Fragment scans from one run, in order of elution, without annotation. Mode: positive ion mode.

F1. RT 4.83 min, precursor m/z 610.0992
199.1083  162
219.1125  69
227.1025  450
263.1005  60
277.1183  178
295.1284  84
374.1685  78
392.1807  1000
393.1840  238
541.7675  67
542.2847  88
550.2706  86
550.7751  101
606.8135  60

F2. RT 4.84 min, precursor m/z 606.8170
191.1198  83
199.1071  135
219.1492  88
227.1033  621
244.1292  164
247.1436  92
277.1184  187
295.1281  116
392.1806  1000
393.1824  133
541.2671  100
550.2743  254
550.7734  210
606.8156  95

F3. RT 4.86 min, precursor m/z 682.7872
228.1340  326
257.1255  136
299.1704  1000
300.1546  182
356.1440  213
367.2324  133
385.2410  206
455.2138  263
476.7400  293
477.2386  173
525.6256  226
525.9601  207
533.2841  122
650.3518  118

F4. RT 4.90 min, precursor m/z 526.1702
191.1186  288
199.1071  334
201.0871  212
227.1022  1000
242.1874  208
249.1229  191
277.1179  233
347.1910  420
372.6995  238
374.1697  827
375.1729  202
417.2230  967
417.7243  664
487.2543  197

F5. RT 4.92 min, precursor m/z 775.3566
185.1643  216
213.1597  695
214.1626  110
312.2280  1000
313.2307  202
397.3157  92
425.3129  170
562.7693  789
563.2706  353
563.7713  184
571.2831  173
619.3099  323
619.8124  257
686.3062  96

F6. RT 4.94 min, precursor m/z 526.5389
191.1176  266
199.1083  241
201.0876  182
219.1125  208
227.1025  907
242.1860  163
277.1179  206
347.1907  381
372.7004  306
374.1703  758
417.2227  1000
417.7246  671
418.2253  167
487.2541  213

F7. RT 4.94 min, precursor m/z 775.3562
185.1640  117
213.1592  851
312.2273  1000
313.2307  193
325.1877  111
425.3101  206
562.7685  684
563.2673  601
563.7681  226
571.2817  218
619.3088  386
619.8104  333
620.3075  158
686.3072  143

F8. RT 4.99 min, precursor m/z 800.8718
256.1288  162
327.2019  260
355.1963  342
356.2005  90
398.2363  97
426.2328  561
427.2351  131
497.3067  87
525.3005  311
596.3387  261
597.3404  92
630.3227  1000
631.3254  371
632.3247  89

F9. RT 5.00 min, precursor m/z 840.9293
227.1752  90
256.1287  39
298.2123  272
299.2154  49
327.2014  55
355.1970  141
369.2852  62
397.2798  90
426.2326  43
444.2452  1000
445.2477  199
543.3121  57
652.4012  39
751.4694  76

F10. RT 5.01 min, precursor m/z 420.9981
199.1806  425
227.1752  1000
228.1785  128
238.1186  321
239.1749  116
256.1281  380
289.1895  98
298.2124  759
299.2158  189
327.2018  160
341.2175  99
355.1981  139
369.2141  97
397.2798  156

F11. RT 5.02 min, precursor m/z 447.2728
169.0969  258
170.1018  38
187.1082  56
203.1394  208
217.1336  437
218.1371  70
243.1335  37
245.1285  401
246.1325  63
282.1806  66
300.1918  1000
301.1953  179
316.1650  191
334.1783  35

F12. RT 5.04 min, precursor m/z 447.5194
169.0977  192
203.1400  153
217.1336  373
218.1373  63
245.1280  457
246.1311  62
300.1911  1000
301.1942  141
302.1944  49
316.1646  210
378.2359  92
408.7312  57
429.2395  83
429.7377  60

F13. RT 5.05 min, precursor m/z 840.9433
227.1749  147
298.2117  457
299.2158  53
327.2018  67
351.2024  53
355.1970  211
369.2850  73
397.2798  121
444.2445  1000
445.2474  249
543.3126  105
629.3269  57
751.4720  94
752.4686  61

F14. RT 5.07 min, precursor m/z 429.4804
185.1026  214
213.1237  926
217.1332  726
218.1355  172
237.1349  307
245.1285  226
254.1609  1000
255.1658  144
352.1947  191
355.7027  184
369.2235  202
383.2202  107
384.2008  111
401.2294  277

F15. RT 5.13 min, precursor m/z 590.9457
169.1341  176
170.1362  30
197.1288  399
198.1316  65
217.1367  228
218.1389  35
245.1310  127
249.1267  138
342.1841  89
346.1791  1000
347.1825  207
348.1790  58
382.1893  31
459.2636  50

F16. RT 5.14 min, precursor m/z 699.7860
199.1073  83
227.1028  206
356.1441  231
455.2113  129
467.7337  138
468.2355  81
518.2341  143
541.2677  101
598.2896  100
598.7870  119
599.2875  72
607.2956  1000
607.7966  702
608.2985  269

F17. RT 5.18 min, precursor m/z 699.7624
227.1025  155
356.1447  220
417.2115  103
455.2124  153
467.7339  124
518.2330  113
536.2740  74
541.2682  73
598.7843  130
607.2955  1000
607.7969  648
608.2976  269
608.7979  74
646.2931  79

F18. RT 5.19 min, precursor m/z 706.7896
185.1647  386
213.1596  563
216.0980  424
313.1502  623
329.1808  440
410.2379  417
412.2175  558
428.2495  1000
429.2485  372
513.3412  365
540.2759  454
541.3322  923
542.3348  381
669.3194  936

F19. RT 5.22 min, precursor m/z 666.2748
185.1285  194
240.1344  158
260.1972  98
389.2374  103
441.2077  207
491.2704  152
500.2761  1000
500.7779  614
501.2790  224
512.2448  269
573.8104  517
574.3132  363
574.8135  145
611.3133  166

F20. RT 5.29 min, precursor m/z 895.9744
249.1594  420
277.1547  786
316.1495  464
390.2376  342
429.2339  362
477.2689  184
574.2853  182
592.2958  1000
593.2983  365
619.3285  259
677.3839  242
705.3797  682
706.3817  285
806.4272  269

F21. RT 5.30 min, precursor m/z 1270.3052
163.0603  91
295.1014  193
321.0811  137
339.0919  115
421.3456  478
422.3491  192
439.3568  1000
440.3592  368
457.3667  533
458.3693  195
571.3979  91
597.3771  118
615.3869  193
633.3981  175

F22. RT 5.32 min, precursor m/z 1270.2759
163.0608  86
295.1026  146
321.0805  129
325.1109  138
339.0912  153
421.3452  481
422.3482  188
439.3558  1000
440.3584  261
457.3657  501
458.3696  158
597.3759  108
615.3869  155
633.3977  171

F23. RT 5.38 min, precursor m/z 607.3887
183.1487  126
211.1441  258
251.1488  124
382.1899  1000
383.1929  198
392.2184  251
411.2207  130
437.7306  141
450.7390  127
485.2792  208
495.2725  516
496.2766  207
520.2903  243
543.7640  274

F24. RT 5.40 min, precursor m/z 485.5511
199.1074  450
227.1018  492
239.1499  185
258.1584  233
288.1343  281
298.1180  184
316.1281  443
334.6792  197
345.2220  307
413.1788  191
428.7368  1000
429.2375  577
429.7391  220
444.2922  413

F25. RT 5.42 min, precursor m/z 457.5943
185.1649  980
186.1678  82
199.1803  54
213.1601  1000
214.1632  126
227.1749  37
229.1549  44
245.1857  720
246.1881  91
281.2241  27
326.2435  74
342.2344  24
440.7927  23

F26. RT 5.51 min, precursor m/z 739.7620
186.0870  290
199.1804  431
227.1755  460
257.1250  301
299.1707  667
341.2177  871
356.1442  380
384.2589  272
385.1815  279
412.2545  1000
413.2566  237
455.2136  434
476.7400  355
525.3376  302

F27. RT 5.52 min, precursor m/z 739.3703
199.1805  281
227.1757  249
257.1241  222
299.1700  537
341.2178  897
356.1437  326
384.2592  201
412.2545  1000
413.2582  233
455.2123  344
476.7386  289
480.3156  189
497.3423  184
525.3380  253

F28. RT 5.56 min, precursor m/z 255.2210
171.0807  67
181.0650  208
182.0690  35
184.0522  33
197.0601  37
199.0755  1000
200.0783  147
209.0604  83
210.0667  36
211.0748  32
227.0701  789
228.0737  97
237.0546  316
238.0582  46

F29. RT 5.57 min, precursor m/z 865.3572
246.1451  241
255.0652  1000
354.9888  222
361.1854  342
389.1803  437
488.2483  270
504.2420  229
570.2882  235
585.3016  248
601.3319  367
627.3091  222
684.3688  303
692.8577  276
750.3748  224

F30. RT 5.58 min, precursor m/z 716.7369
233.1645  216
244.1288  743
245.1304  112
255.0662  151
261.1593  814
262.1623  174
263.1386  71
357.2111  141
360.2271  1000
361.2302  236
445.3154  149
473.3093  190
474.3112  91
683.8549  64

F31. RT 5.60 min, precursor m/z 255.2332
171.0809  57
181.0646  224
182.0694  49
184.0525  50
197.0595  42
198.0668  37
199.0755  1000
200.0789  138
209.0612  67
210.0669  34
227.0703  804
228.0733  101
237.0545  323
238.0580  50

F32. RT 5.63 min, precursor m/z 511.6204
183.1485  64
197.1288  108
199.1809  82
211.1432  130
215.1396  59
242.1852  66
255.0648  1000
256.0678  247
276.1570  112
293.1833  95
308.1952  70
310.2117  117
389.2395  71
407.2683  105

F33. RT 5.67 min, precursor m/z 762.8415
169.0970  120
229.1180  148
282.1811  389
316.1656  114
376.1859  187
387.2229  1000
388.2252  222
473.2379  135
510.2912  96
534.2910  286
544.2750  292
545.2769  94
657.3586  342
658.3616  169

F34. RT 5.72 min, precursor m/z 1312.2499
163.0600  117
175.0596  817
176.0607  78
301.0908  57
321.0815  108
325.1111  59
337.1126  1000
338.1151  104
339.0912  109
421.3407  86
439.3552  123
440.3610  93
457.3643  117
615.3862  98

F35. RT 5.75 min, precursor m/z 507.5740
217.1336  677
218.1359  108
219.1393  16
245.1284  1000
246.1320  183
263.1382  291
264.1417  63
360.1906  181
361.1931  30
364.2045  35
392.1952  183
393.1990  61
410.2060  27
411.2074  18

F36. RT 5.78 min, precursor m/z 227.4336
154.1596  393
155.1622  37
157.1327  18
168.1384  92
170.1039  13
171.1127  58
181.1697  15
182.1540  57
184.1204  107
185.1264  31
199.1806  1000
200.1833  117
201.1856  14

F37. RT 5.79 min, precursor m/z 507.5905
217.1334  742
218.1366  137
227.1756  667
228.1789  86
245.1284  1000
246.1309  187
247.1340  22
263.1384  310
264.1420  89
360.1903  255
361.1962  51
392.1956  224
393.1994  74
410.2074  26

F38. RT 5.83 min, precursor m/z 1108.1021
403.3351  94
421.3453  611
422.3488  163
423.3595  108
439.3558  1000
440.3592  324
457.3667  245
458.3701  109
571.3997  144
572.3990  133
589.4058  83
597.3760  151
598.3809  79
615.3860  80

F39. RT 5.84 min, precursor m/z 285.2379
196.0512  22
197.0593  57
214.0635  39
225.0541  148
226.0598  33
229.0857  164
230.0896  30
241.0502  21
242.0573  328
243.0612  56
253.0506  35
257.0816  38
270.0521  1000
271.0555  115

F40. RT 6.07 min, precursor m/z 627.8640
169.0969  81
197.1278  52
203.1383  50
211.1436  46
215.1386  79
282.1796  71
300.1913  1000
301.1945  175
310.2121  112
311.2160  28
328.2234  29
413.2744  183
414.2797  27
519.2647  34

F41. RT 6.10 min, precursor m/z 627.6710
169.0975  159
211.1441  53
215.1386  104
228.1343  56
235.1439  57
283.0615  66
300.1917  1000
301.1948  141
310.2105  136
413.2757  187
478.3043  51
519.7749  58
520.2838  55
565.3068  55

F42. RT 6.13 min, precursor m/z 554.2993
176.1075  216
187.1442  270
215.1389  260
221.1284  665
227.1138  1000
231.1128  418
243.1338  369
249.1224  438
267.1088  244
277.1181  203
338.1459  224
356.1553  417
390.2017  260
469.2379  203

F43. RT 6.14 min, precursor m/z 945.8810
163.0588  103
381.3155  83
403.3345  86
409.3448  93
421.3450  823
422.3488  329
423.3586  127
439.3561  1000
440.3591  390
457.3662  244
458.3707  86
571.3963  95
597.3765  129
615.3890  92

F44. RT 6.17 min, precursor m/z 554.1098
176.1080  194
187.1444  200
215.1385  275
221.1286  722
227.1133  1000
231.1122  408
243.1342  401
249.1231  519
267.1089  277
277.1174  248
344.1922  197
356.1556  415
390.2017  320
469.2381  273

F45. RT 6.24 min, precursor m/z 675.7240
169.0974  78
203.1396  30
229.1182  98
245.1283  37
300.1917  1000
301.1944  145
316.1647  46
376.1850  99
388.1494  68
447.2590  221
448.2609  51
473.2376  59
544.2758  47
545.2793  27

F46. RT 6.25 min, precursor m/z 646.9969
199.1807  79
213.1605  117
219.1491  280
227.1754  161
244.1288  304
247.1441  1000
248.1469  127
326.2430  124
360.2277  891
361.2308  201
445.3156  110
473.3104  319
474.3142  84
572.3779  85

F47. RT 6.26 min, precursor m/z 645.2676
213.1594  129
219.1492  289
227.1754  174
244.1287  538
247.1440  925
248.1469  112
326.2429  108
360.2275  1000
361.2307  191
445.3154  137
473.3108  386
474.3140  121
572.3792  104
573.2500  100

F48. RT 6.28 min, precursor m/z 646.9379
213.1589  112
219.1487  332
227.1753  232
244.1288  497
247.1436  1000
248.1474  152
326.2429  144
360.2274  903
361.2301  241
445.3159  134
473.3106  443
474.3135  102
572.3775  107
573.2500  133

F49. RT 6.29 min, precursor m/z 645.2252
219.1493  263
227.1761  166
244.1283  471
247.1435  843
248.1476  148
269.1735  117
326.2441  110
351.2519  89
360.2272  1000
361.2294  234
445.3156  152
460.1627  101
473.3099  339
573.2495  106

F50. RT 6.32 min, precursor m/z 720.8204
169.0978  141
217.1331  257
245.1277  535
246.1304  126
282.1804  330
292.1284  235
316.1645  1000
317.1688  241
369.2133  209
401.2528  364
429.2481  439
430.2524  136
516.2802  310
573.3014  326

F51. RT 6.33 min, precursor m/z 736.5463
225.1233  248
243.1339  252
279.1334  975
280.1371  228
550.7791  230
559.2966  509
559.7943  245
629.3251  412
679.8782  425
680.3810  288
728.3873  1000
728.8865  964
729.3890  367
733.3916  259

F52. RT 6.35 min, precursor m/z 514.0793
188.0705  732
189.0738  189
199.1082  188
199.1801  397
205.0973  803
227.1752  811
238.1182  290
256.1293  599
276.1340  481
298.2120  1000
327.2020  670
355.1962  578
369.2847  191
426.2331  320

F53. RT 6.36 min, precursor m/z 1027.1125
298.2121  222
327.2018  60
355.1973  162
369.2849  56
397.2797  101
426.2339  181
630.3239  1000
631.3264  302
632.3281  73
652.4009  75
729.3914  78
751.4700  153
752.4730  64
822.5069  101

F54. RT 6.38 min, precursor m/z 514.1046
188.0703  959
199.1805  491
205.0973  757
227.1753  1000
228.1790  157
238.1182  291
256.1287  592
276.1335  617
298.2125  902
299.2153  248
327.2019  615
355.1963  528
369.2847  202
426.2325  365

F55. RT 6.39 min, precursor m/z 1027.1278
298.2119  186
327.2015  78
355.1966  190
369.2843  83
397.2793  117
426.2336  173
630.3236  1000
631.3256  366
632.3281  82
652.4002  89
729.3912  71
751.4688  181
752.4731  69
822.5063  120

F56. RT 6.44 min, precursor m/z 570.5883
184.0733  1000
185.0776  89
258.1095  99
342.2373  54
412.2075  378
413.2108  83
452.2390  299
453.2434  105
516.3098  119
534.3173  369
535.3203  97
552.3272  562
553.3325  182
568.3269  51

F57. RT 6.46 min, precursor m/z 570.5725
184.0738  1000
185.0742  70
258.1110  153
283.0594  65
342.2387  72
412.2078  385
452.2383  368
453.2445  105
516.3063  135
517.3095  83
534.3182  382
535.3198  134
552.3280  563
553.3320  142

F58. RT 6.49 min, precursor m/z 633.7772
169.0971  147
205.0968  268
217.1339  321
245.1282  747
246.1316  152
282.1812  519
316.1649  1000
317.1677  256
318.1799  291
401.2528  414
402.2567  122
429.2488  583
430.2516  144
486.2701  369

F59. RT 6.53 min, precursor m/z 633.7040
205.0972  147
217.1336  275
245.1279  810
246.1311  122
282.1806  411
316.1652  1000
317.1682  227
318.1797  446
401.2539  437
402.2567  125
429.2489  544
430.2520  124
486.2692  452
487.2724  135

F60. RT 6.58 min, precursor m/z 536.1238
183.1489  279
211.1438  387
226.1182  1000
268.1654  764
276.1338  317
277.1182  365
294.1454  296
310.2120  282
353.2544  295
367.2332  308
374.1700  646
391.1966  979
392.1991  262
393.2481  397

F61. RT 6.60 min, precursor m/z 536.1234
211.1438  301
226.1183  576
268.1653  654
271.0584  233
276.1343  252
277.1178  410
294.1448  259
310.2122  273
353.2542  278
374.1707  773
391.1964  1000
392.1991  304
393.2485  311
450.2689  227

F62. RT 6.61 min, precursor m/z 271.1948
153.0188  91
165.0177  59
169.0646  58
187.0755  73
197.0602  151
198.0634  62
215.0702  1000
216.0743  85
225.0546  98
229.0495  43
243.0648  908
244.0678  147
253.0491  475
254.0528  93

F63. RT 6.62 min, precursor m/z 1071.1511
271.0599  402
367.2329  144
391.1964  533
452.3207  176
480.3158  284
563.3523  402
567.3477  138
581.3635  323
652.4371  200
662.4218  760
663.4247  363
680.4324  1000
681.4353  510
682.4421  142

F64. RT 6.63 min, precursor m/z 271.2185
153.0189  91
165.0183  55
169.0649  47
187.0745  67
197.0600  171
215.0702  924
216.0728  114
225.0544  103
226.0598  47
242.0565  52
243.0648  1000
244.0683  135
253.0494  477
254.0522  77

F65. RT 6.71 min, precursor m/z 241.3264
154.1596  42
168.1749  664
169.1785  105
182.1532  85
184.1207  130
185.1264  75
196.1694  61
213.1965  1000
214.1992  114

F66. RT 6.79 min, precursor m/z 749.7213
217.1348  248
245.1280  474
277.1181  181
374.1703  620
392.1953  234
459.2587  127
487.2538  427
493.2445  229
521.2383  1000
522.2407  307
606.3244  441
607.3309  172
634.3210  754
635.3237  299

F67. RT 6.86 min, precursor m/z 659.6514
183.1494  61
211.1441  117
217.1320  43
245.1284  63
302.1495  1000
303.1530  209
358.2109  118
359.2160  81
449.2183  137
450.2225  39
455.2666  49
546.2706  101
608.9865  38
609.3220  41

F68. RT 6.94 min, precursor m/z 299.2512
199.0754  199
211.0756  111
227.0698  78
238.0619  192
239.0701  97
240.0783  91
243.1020  314
244.1058  142
254.0590  197
255.0643  805
281.0790  83
283.0598  1000
284.0656  670
285.0680  96

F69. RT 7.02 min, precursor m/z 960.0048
205.1587  102
207.1743  160
233.1892  96
309.1173  79
409.3444  91
421.3449  654
422.3482  179
439.3560  1000
440.3590  327
457.3662  725
458.3695  277
597.3782  121
598.3787  90
615.3874  159

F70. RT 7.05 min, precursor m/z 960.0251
207.1750  146
219.1741  126
233.1906  106
245.1890  113
421.3458  474
422.3489  171
439.3560  1000
440.3590  300
441.3656  82
457.3661  627
458.3699  341
615.3893  149
782.0897  101
782.4268  172

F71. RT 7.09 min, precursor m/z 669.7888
185.1653  121
213.1598  678
214.1629  82
227.1755  170
231.1707  86
281.2221  62
326.2436  1000
327.2457  194
344.2545  87
411.3319  63
425.3108  159
439.3265  451
440.3297  124
538.3946  189

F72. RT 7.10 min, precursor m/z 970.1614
242.1503  456
299.1700  423
627.3448  368
908.4747  463
908.8043  519
932.4826  312
934.9775  856
935.4785  1000
935.9789  662
936.4843  325
963.8478  335
964.1699  307
964.5115  466
964.8401  539

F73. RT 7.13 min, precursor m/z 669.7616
185.1654  109
199.1796  63
213.1599  665
227.1748  120
231.1704  71
326.2435  1000
327.2467  234
344.2550  86
411.3313  156
425.3103  90
439.3266  573
440.3305  146
510.3998  63
538.3945  133

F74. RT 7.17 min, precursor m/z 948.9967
282.1812  370
316.1644  204
369.2113  290
376.1860  294
473.2357  192
510.2903  221
544.2739  723
573.3019  1000
574.3048  482
629.3628  254
657.3584  695
658.3598  260
720.3713  205
744.3905  421

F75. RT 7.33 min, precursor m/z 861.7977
282.1797  352
316.1640  140
318.1800  234
376.1856  188
431.1904  131
473.2388  137
486.2696  1000
487.2715  220
510.2892  174
544.2747  530
629.3623  167
633.3391  305
657.3598  545
658.3617  214

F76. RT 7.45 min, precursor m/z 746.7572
217.1339  242
245.1280  472
246.1283  149
282.1806  326
300.1694  193
316.1640  1000
317.1693  261
318.1794  209
401.2534  548
429.2485  838
430.2506  215
587.3315  324
599.3543  244
615.3276  323

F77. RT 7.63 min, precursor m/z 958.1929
261.1842  114
379.2977  64
419.3306  203
420.3326  85
421.3444  96
437.3401  1000
438.3438  347
439.3527  185
455.3513  952
456.3542  341
457.3627  112
595.3613  86
613.3718  161
614.3748  78

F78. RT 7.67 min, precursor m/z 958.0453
261.1839  73
289.2148  52
397.3099  54
419.3302  159
420.3320  66
437.3403  747
438.3434  338
439.3509  53
455.3507  1000
456.3537  295
457.3578  84
473.3612  112
613.3711  160
614.3727  72

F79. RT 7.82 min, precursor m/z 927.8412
261.1836  91
289.2133  65
419.3282  245
420.3332  130
437.3395  837
438.3425  390
439.3483  113
455.3500  1000
456.3541  345
457.3562  71
473.3590  89
595.3572  71
613.3701  108
631.3787  63

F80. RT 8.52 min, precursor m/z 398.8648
210.1305  134
236.1103  1000
237.1140  130
283.1486  52
340.1678  53

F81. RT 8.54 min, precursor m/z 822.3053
188.0561  78
236.1101  588
293.0977  1000
293.1314  911
294.1017  180
294.1351  201
311.1075  201
380.1626  142
398.1718  103
567.2105  503
568.2133  143
585.2211  661
586.2245  230
603.2305  86

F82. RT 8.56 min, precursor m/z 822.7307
236.1105  577
237.1128  113
293.0979  1000
293.1316  963
294.1014  132
294.1345  192
311.1078  234
380.1623  158
398.1743  114
567.2114  428
568.2140  147
585.2217  711
586.2249  202
603.2309  113

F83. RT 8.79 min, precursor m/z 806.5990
216.0896  75
236.1101  650
277.1022  383
278.1038  66
293.1314  1000
294.1345  166
295.1165  76
364.1676  146
382.1772  228
508.2092  141
514.1859  78
569.2247  483
570.2274  120
571.2245  92

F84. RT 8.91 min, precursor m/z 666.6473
250.1266  1000
278.1200  223
354.1879  140
414.2102  151
498.2311  201
516.2401  164
576.3137  135
594.3220  232
612.3328  395
613.3357  132
630.3447  524
631.3466  207
648.3533  526
649.3588  148

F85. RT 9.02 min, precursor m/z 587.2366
236.1110  1000
237.1136  231
238.1082  94
259.0940  50
265.1358  59
277.1033  130
293.1310  492
294.1322  93

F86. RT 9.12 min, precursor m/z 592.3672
250.2528  59
262.2528  314
263.2573  63
264.2678  69
280.2634  1000
281.2669  210
322.2701  44
353.2282  32
412.3049  85
430.3136  68
442.3143  159
460.3275  94
574.3522  48
592.3655  72

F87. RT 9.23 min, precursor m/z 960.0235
163.0599  73
203.1799  59
217.1951  62
221.1899  68
233.1902  64
236.1106  70
321.0801  70
405.3500  126
423.3613  940
424.3644  285
441.3723  1000
442.3747  342
599.3925  208
600.3950  90

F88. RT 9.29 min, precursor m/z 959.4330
163.0599  89
221.1912  101
321.0811  132
383.3290  92
423.3614  981
424.3639  328
437.3401  271
441.3710  1000
442.3747  418
455.3509  742
456.3533  255
581.3824  97
599.3913  202
600.3953  143

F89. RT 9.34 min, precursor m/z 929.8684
203.1797  87
207.1759  75
217.1940  87
221.1882  67
233.1902  104
315.2664  96
405.3498  149
423.3612  877
424.3639  361
441.3708  1000
442.3742  391
581.3804  91
599.3922  291
600.3947  86

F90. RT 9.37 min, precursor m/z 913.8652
203.1791  114
217.1951  77
221.1902  85
305.0861  88
323.0953  71
383.3311  64
405.3530  71
423.3612  741
424.3645  297
441.3716  1000
442.3749  336
443.3764  69
599.3948  190
600.3978  88

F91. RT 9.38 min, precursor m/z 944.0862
203.1794  73
217.1947  69
221.1897  69
247.2060  57
305.0854  65
383.3299  59
405.3502  117
423.3615  882
424.3645  290
441.3723  1000
442.3750  311
443.3771  53
599.3928  153
600.3949  79

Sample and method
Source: Sorangium cellulosum
Instrument: maXis 4G
Medium: A medium
Method: auto-MS2
Extract: culture extract
Strain: So ceGT47
Dataset: Sorangium cellulosum So ce38 and So ceGT47, various media, auto-MS2 and SPL-MS2
